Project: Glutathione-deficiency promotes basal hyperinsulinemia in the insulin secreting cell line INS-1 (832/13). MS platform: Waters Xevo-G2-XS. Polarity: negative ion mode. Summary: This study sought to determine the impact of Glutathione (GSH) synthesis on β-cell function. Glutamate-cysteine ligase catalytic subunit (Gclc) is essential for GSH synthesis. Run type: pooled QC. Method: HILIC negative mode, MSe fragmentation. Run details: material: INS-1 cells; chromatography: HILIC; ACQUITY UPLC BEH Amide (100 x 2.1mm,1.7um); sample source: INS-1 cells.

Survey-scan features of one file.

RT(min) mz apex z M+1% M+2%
2.55 356.078 3.1e3 - - -
2.55 906.546 2.9e3 - - -
2.55 331.077 2.8e3 - - -
2.55 184.006 2.7e3 - - -
2.56 614.455 4.4e4 1 35 -
2.56 761.580 3.4e4 - - -
2.56 642.486 2.8e4 1 38 14
2.56 787.597 2.5e4 - - -
2.56 616.469 2.0e4 - - -
2.56 640.471 2.0e4 1 50 -
2.56 566.380 1.1e4 - - -
2.56 255.088 9.6e3 - - -
2.56 669.503 8.0e3 - - -
2.56 628.472 6.1e3 - - -
2.56 506.357 5.3e3 - - -
2.56 95.978 5.1e3 - - -
2.56 594.415 4.1e3 - - -
2.56 119.975 3.5e3 - - -
2.56 580.401 2.9e3 - - -
2.56 301.018 2.9e3 - - -
2.58 509.288 2.7e4 - - -
2.58 281.038 1.5e4 - - -
2.58 287.066 9.0e3 - - -
2.58 733.543 8.5e3 - - -
2.58 520.377 6.4e3 1 37 -
2.58 280.040 4.8e3 - - -
2.58 183.101 3.4e3 - - -
2.58 963.624 2.6e3 1 92 -
2.60 713.561 6.6e4 1 40 13
2.60 248.079 5.8e4 - - -
2.60 279.040 3.7e4 - - -
2.60 288.070 1.5e4 - - -
2.60 487.302 5.3e3 - - -
2.60 289.060 4.0e3 - - -
2.60 518.360 3.9e3 - - -
2.62 766.529 7.1e4 - - -
2.62 794.551 7.0e4 1 40 32
2.62 497.166 5.3e4 1 23 13
2.62 763.551 4.7e4 - - -
2.62 542.336 3.7e4 1 25 32
2.62 792.540 3.5e4 1 44 -
2.62 934.585 2.6e4 1 53 -
2.62 765.544 2.3e4 - - -
2.62 248.973 2.1e4 - - -
2.62 768.528 1.9e4 - - -
2.62 673.529 1.8e4 1 37 -
2.62 307.111 1.5e4 - - -
2.62 468.302 1.3e4 1 31 -
2.62 418.309 1.3e4 1 25 -
2.62 519.149 1.1e4 - - -
2.62 853.444 1.1e4 - - -
2.62 550.305 9.6e3 - - -
2.62 968.536 7.9e3 1 55 -
2.62 268.799 7.4e3 - - -
2.62 851.440 7.2e3 - - -
2.62 470.310 6.7e3 - - -
2.62 840.534 6.5e3 - - -
2.62 911.402 6.3e3 - - -
2.62 157.907 6.0e3 - - -
2.62 420.327 5.5e3 - - -
2.62 984.530 5.3e3 - - -
2.62 909.396 4.9e3 - - -
2.62 1010.544 4.7e3 - - -
2.62 570.369 4.6e3 - - -
2.62 1008.535 4.2e3 - - -
2.62 847.575 4.2e3 1 81 -
2.62 942.530 3.9e3 - - -
2.62 982.518 3.8e3 - - -
2.62 327.182 3.8e3 - - -
2.62 263.076 3.1e3 - - -
2.62 1012.554 2.7e3 - - -
2.63 659.513 5.5e4 1 35 8
2.63 709.506 5.1e4 1 37 34
2.63 820.563 3.2e4 - - -
2.63 936.596 2.3e4 - - -
2.63 816.536 2.2e4 1 49 82
2.63 490.330 2.1e4 1 28 -
2.63 140.047 2.1e4 - - -
2.63 723.517 2.1e4 1 37 -
2.63 540.320 1.6e4 1 32 -
2.63 822.570 1.5e4 1 38 -
2.63 707.488 1.2e4 1 36 -
2.63 146.865 1.0e4 - - -
2.63 144.869 1.0e4 - - -
2.63 788.525 9.9e3 - - -
2.63 119.042 9.2e3 - - -
2.63 265.147 7.8e3 - - -
2.63 155.910 6.3e3 - - -
2.63 176.843 5.7e3 - - -
2.63 413.291 4.2e3 - - -
2.63 163.839 3.7e3 - - -
2.63 140.985 3.6e3 - - -
2.63 872.578 3.5e3 - - -
2.63 719.471 3.2e3 - - -
2.63 385.260 3.0e3 - - -
2.63 568.277 2.7e3 - - -
2.65 310.092 5.9e4 - - -
2.65 908.568 5.0e4 - - -
2.65 313.239 2.1e4 - - -
2.65 597.289 1.5e4 1 31 36
2.65 657.495 1.4e4 1 39 -
2.65 478.329 1.3e4 1 28 -
2.65 309.091 1.3e4 - - -
2.65 277.155 1.3e4 - - -
2.65 553.265 8.5e3 - - -
2.65 814.528 4.2e3 - - -
2.65 180.836 3.7e3 - - -
2.65 148.862 3.7e3 - - -
2.65 176.056 3.5e3 - - -
2.67 406.040 2.8e4 1 25 36
2.67 166.017 2.4e4 - - -
2.67 541.171 1.8e4 1 34 -
2.67 551.205 1.5e4 - - -
2.67 416.072 1.4e4 - - -
2.67 505.301 1.3e4 - - -
2.67 415.071 1.2e4 - - -
2.67 414.070 1.2e4 - - -
2.67 642.429 9.1e3 1 44 37
2.67 540.178 9.0e3 - - -
2.67 178.842 8.8e3 - - -
2.67 483.151 8.3e3 - - -
2.67 592.431 7.0e3 - - -
2.67 405.041 6.0e3 - - -
2.67 590.420 5.3e3 - - -
2.67 418.070 5.2e3 - - -
2.67 324.085 5.2e3 - - -
2.67 549.200 4.7e3 - - -
2.67 423.105 4.6e3 - - -
2.67 207.012 4.6e3 - - -
2.67 180.839 4.0e3 - - -
2.67 375.145 4.0e3 - - -
2.67 328.064 3.1e3 - - -
2.67 432.146 2.8e3 - - -
2.67 402.145 2.6e3 - - -
2.69 377.257 5.8e4 - - -
2.69 498.288 5.3e4 1 26 -
2.69 514.306 4.3e4 1 23 33
2.69 379.255 1.9e4 - - -
2.69 533.289 1.8e4 - - -
2.69 249.125 1.2e4 - - -
2.69 252.940 1.1e4 - - -
2.69 134.892 7.5e3 - - -
2.69 181.012 5.8e3 - - -
2.69 640.411 5.8e3 - - -
2.69 448.039 5.7e3 - - -
2.69 291.203 5.4e3 - - -
2.69 412.116 4.7e3 - - -
2.69 631.479 3.5e3 - - -
2.69 276.065 3.5e3 - - -
2.69 327.067 3.3e3 - - -
2.69 681.469 3.0e3 - - -
2.69 696.477 2.8e3 - - -
2.69 136.890 2.6e3 - - -
2.69 161.035 2.5e3 - - -
2.70 950.580 7.4e4 1 49 -
2.70 884.567 6.3e4 1 47 -
2.70 641.316 2.8e4 - - -
2.70 346.070 1.8e4 1 22 -
2.70 948.564 1.1e4 1 54 -
2.70 643.314 9.5e3 1 37 -
2.70 292.206 7.5e3 - - -
2.70 882.549 7.3e3 - - -
2.70 266.107 7.0e3 - - -
2.70 564.399 5.5e3 - - -
2.70 254.937 4.3e3 - - -
2.70 192.051 3.9e3 - - -
2.70 978.606 3.6e3 - - -
2.70 208.935 3.5e3 - - -
2.70 1018.628 3.5e3 - - -
2.72 398.104 3.6e4 1 22 35
2.72 614.391 8.1e3 - - -
2.72 806.533 7.5e3 1 48 -
2.72 634.358 5.9e3 - - -
2.72 804.522 5.9e3 - - -
2.72 562.385 5.8e3 - - -
2.72 356.093 5.8e3 - - -
2.72 830.533 4.7e3 1 56 -
2.72 980.618 3.2e3 - - -
2.72 940.601 2.9e3 - - -
2.72 471.333 2.5e3 - - -
2.74 130.888 5.6e4 1 9 -
2.74 922.554 1.8e4 1 56 -
2.74 450.296 1.7e4 1 28 -
2.74 311.222 8.7e3 - - -
2.74 612.376 6.6e3 - - -
2.74 819.539 6.1e3 - - -
2.74 399.276 3.4e3 - - -
2.74 358.090 2.9e3 - - -
2.74 298.065 2.7e3 - - -
2.75 685.342 3.8e4 1 28 39
2.75 630.333 2.0e4 1 37 -
2.75 632.344 1.5e4 - - -
2.75 276.930 1.4e4 1 27 -
2.75 92.927 1.3e4 - - -
2.75 94.924 1.2e4 - - -
2.75 342.077 8.5e3 1 31 -
2.75 300.066 8.1e3 - - -
2.75 371.244 6.4e3 - - -
2.75 470.143 5.1e3 - - -
2.75 357.080 3.9e3 - - -
2.75 473.179 3.7e3 - - -
2.75 484.879 3.6e3 - - -
2.75 611.217 3.4e3 - - -
2.75 467.124 3.3e3 - - -
2.75 486.272 3.2e3 - - -
2.75 353.231 3.1e3 - - -
2.75 472.142 2.4e3 - - -
2.77 729.368 4.7e4 1 29 38
2.77 586.357 2.2e4 1 35 -
2.77 608.337 1.7e4 - - -
2.77 522.272 1.2e4 - - -
2.77 214.916 7.6e3 - - -
2.77 931.609 4.6e3 - - -
2.77 196.028 4.6e3 - - -
2.77 295.111 4.0e3 - - -
2.77 262.084 4.0e3 - - -
2.77 701.519 3.9e3 - - -
2.77 443.145 3.6e3 - - -
2.77 468.140 2.8e3 - - -
2.77 440.874 2.8e3 - - -
2.77 318.886 2.7e3 - - -
2.79 900.561 6.0e4 1 43 -
2.79 606.327 4.8e4 1 28 -
2.79 584.346 4.7e4 1 32 -
2.79 534.355 3.6e4 1 32 26
2.79 898.554 2.4e4 1 51 -
2.79 267.063 2.1e4 - - -
2.79 311.168 1.9e4 - - -
2.79 663.568 6.3e3 - - -
2.79 553.121 4.4e3 - - -
2.79 369.218 3.7e3 - - -
2.79 374.108 3.4e3 - - -
2.79 304.924 3.0e3 - - -
2.81 735.523 6.9e4 1 38 83
2.81 773.395 4.8e4 1 32 37
2.81 524.273 4.8e4 - - -
2.81 687.545 4.5e4 - - -
2.81 582.323 3.8e4 1 30 -
2.81 251.078 1.7e4 - - -
2.81 303.232 1.3e4 - - -
2.81 572.345 8.0e3 - - -
2.81 671.466 4.5e3 - - -
2.81 321.220 3.6e3 - - -
2.81 513.181 3.1e3 - - -
2.81 330.074 2.9e3 - - -
2.82 558.567 5.8e4 - - -
2.82 376.079 3.4e4 1 20 34
2.82 283.264 2.3e4 - - -
2.82 261.134 1.7e4 - - -
2.82 904.592 1.4e4 - - -
2.82 566.296 7.4e3 - - -
2.82 866.555 7.2e3 - - -
2.82 460.285 6.0e3 - - -
2.82 310.141 4.5e3 - - -
2.82 676.243 4.5e3 - - -
2.84 556.556 7.4e4 - - -
2.84 506.554 5.3e4 - - -
2.84 281.247 2.6e4 - - -
2.84 876.556 2.2e4 1 44 78
2.84 332.059 1.6e4 1 20 39
2.84 921.585 1.1e4 - - -
2.84 616.283 8.6e3 - - -
2.84 564.281 8.1e3 - - -
2.84 891.549 6.2e3 1 85 -
2.84 496.240 6.2e3 - - -
2.84 734.202 5.9e3 - - -
2.84 933.546 5.8e3 - - -
2.84 618.286 5.5e3 - - -
2.84 957.625 5.4e3 - - -
2.84 695.470 5.3e3 - - -
2.84 802.510 3.5e3 - - -
2.84 645.448 3.4e3 - - -
2.84 573.339 2.9e3 - - -
2.86 544.313 5.5e4 1 26 30
2.86 494.325 4.6e4 1 25 -
2.86 817.420 4.4e4 1 33 38
2.86 576.285 1.3e4 - - -
2.86 874.547 1.1e4 1 47 -
2.86 848.539 9.5e3 1 50 98
2.86 614.274 7.5e3 - - -
2.86 933.558 5.3e3 - - -
2.86 672.236 5.0e3 - - -
2.86 719.465 4.3e3 - - -
2.86 316.166 3.8e3 - - -
2.86 305.080 3.0e3 - - -
2.86 319.008 2.4e3 - - -
2.87 895.566 7.2e4 1 45 55
2.87 832.514 6.8e4 - - -
2.87 935.568 3.7e4 1 54 -
2.87 329.191 3.4e4 - - -
2.87 834.822 2.6e4 - - -
2.87 542.302 2.5e4 1 30 -
2.87 938.598 1.2e4 1 51 -
2.87 144.030 7.6e3 - - -
2.87 279.231 7.0e3 - - -
2.87 721.486 6.7e3 - - -
2.87 745.483 5.1e3 - - -
2.87 778.504 4.5e3 - - -
2.87 824.542 4.4e3 - - -
2.87 775.533 3.8e3 - - -
2.87 697.487 2.6e3 - - -
2.89 808.514 7.0e4 1 41 -
2.89 806.500 4.2e4 - - -
2.89 747.500 4.0e4 1 43 -
2.89 255.232 2.8e4 - - -
2.89 937.583 2.6e4 - - -
2.89 480.711 2.4e4 - - -
2.89 162.274 1.8e4 - - -
2.89 749.513 1.8e4 1 41 25
2.89 899.566 1.3e4 - - -
2.89 473.146 9.3e3 1 33 -
2.89 237.090 9.1e3 - - -
2.89 822.530 8.7e3 1 53 -
2.89 157.035 8.1e3 - - -
2.89 840.563 7.2e3 - - -
2.89 780.517 7.0e3 1 54 -
2.89 431.149 6.7e3 - - -
2.89 724.506 5.0e3 - - -
2.91 884.221 4.9e4 1 21 24
2.91 782.498 2.9e4 1 45 -
2.91 285.127 2.3e4 - - -
2.91 503.294 1.8e4 - - -
2.91 588.261 8.9e3 - - -
2.91 586.258 7.2e3 - - -
2.91 704.171 6.0e3 - - -
2.91 814.546 4.5e3 - - -
2.91 137.034 4.5e3 - - -
2.91 708.173 4.0e3 - - -
2.91 915.596 3.6e3 - - -
2.91 430.150 3.3e3 - - -
2.91 772.522 2.9e3 - - -
2.91 268.095 2.8e3 - - -
2.93 843.540 6.2e4 1 47 -
2.93 886.098 5.7e4 1 17 -
2.93 879.508 1.8e4 1 57 -
2.93 841.527 1.4e4 - - -
2.93 699.496 7.8e3 1 51 -
2.93 659.462 6.2e3 1 48 -
2.93 236.079 4.6e3 - - -
2.93 254.940 3.6e3 - - -
2.93 280.935 3.0e3 - - -
2.93 611.219 3.0e3 - - -
2.93 358.087 2.5e3 - - -
2.94 602.301 3.2e4 - - -
2.94 516.287 2.5e4 - - -
2.94 466.295 2.3e4 - - -
2.94 881.820 1.8e4 - - -
2.94 784.512 1.5e4 1 42 -
2.94 987.508 1.0e4 1 68 -
2.94 941.493 8.6e3 - - -
2.94 659.471 6.5e3 1 46 -
2.94 600.393 4.8e3 - - -
2.94 986.510 3.8e3 - - -
2.94 751.524 3.8e3 - - -
2.94 977.468 3.8e3 - - -
2.94 1013.528 2.9e3 - - -
2.94 387.050 2.6e3 - - -
2.96 858.060 4.6e4 - - -
2.96 538.264 4.1e4 1 26 -
2.96 462.297 3.9e4 - - -
2.96 302.929 2.7e4 - - -
2.96 307.112 1.9e4 - - -
2.96 934.584 1.8e4 - - -
2.96 987.520 1.0e4 1 69 100
2.96 298.069 9.9e3 - - -
2.96 478.515 9.3e3 - - -
2.96 961.498 6.6e3 - - -
2.96 574.225 6.5e3 - - -
2.96 282.960 5.3e3 - - -
2.96 345.938 5.2e3 - - -
2.96 576.224 4.9e3 - - -
2.96 441.241 4.8e3 - - -
2.96 412.280 4.0e3 - - -
2.96 405.262 3.9e3 - - -
2.96 304.927 3.8e3 - - -
2.96 756.485 2.8e3 - - -
2.96 286.969 2.7e3 - - -
2.96 467.132 2.5e3 - - -
2.98 536.252 2.5e4 - - -
2.98 905.474 1.7e4 1 38 -
2.98 498.261 1.6e4 - - -
2.98 261.134 1.2e4 - - -
2.98 759.501 6.8e3 - - -
2.98 211.097 5.3e3 - - -
2.98 853.491 5.2e3 - - -
2.98 266.000 4.5e3 - - -
2.98 208.065 3.3e3 - - -
2.98 690.360 3.2e3 - - -
2.98 309.027 2.9e3 - - -
2.99 436.282 6.0e4 - - -
2.99 952.596 4.0e4 1 44 -
2.99 950.579 3.2e4 - - -
2.99 277.155 1.6e4 - - -
2.99 200.952 1.2e4 - - -
2.99 949.505 9.8e3 - - -
2.99 306.097 7.3e3 - - -
2.99 348.069 6.5e3 - - -
2.99 395.327 6.0e3 - - -
2.99 369.001 4.5e3 - - -
2.99 355.921 3.4e3 - - -
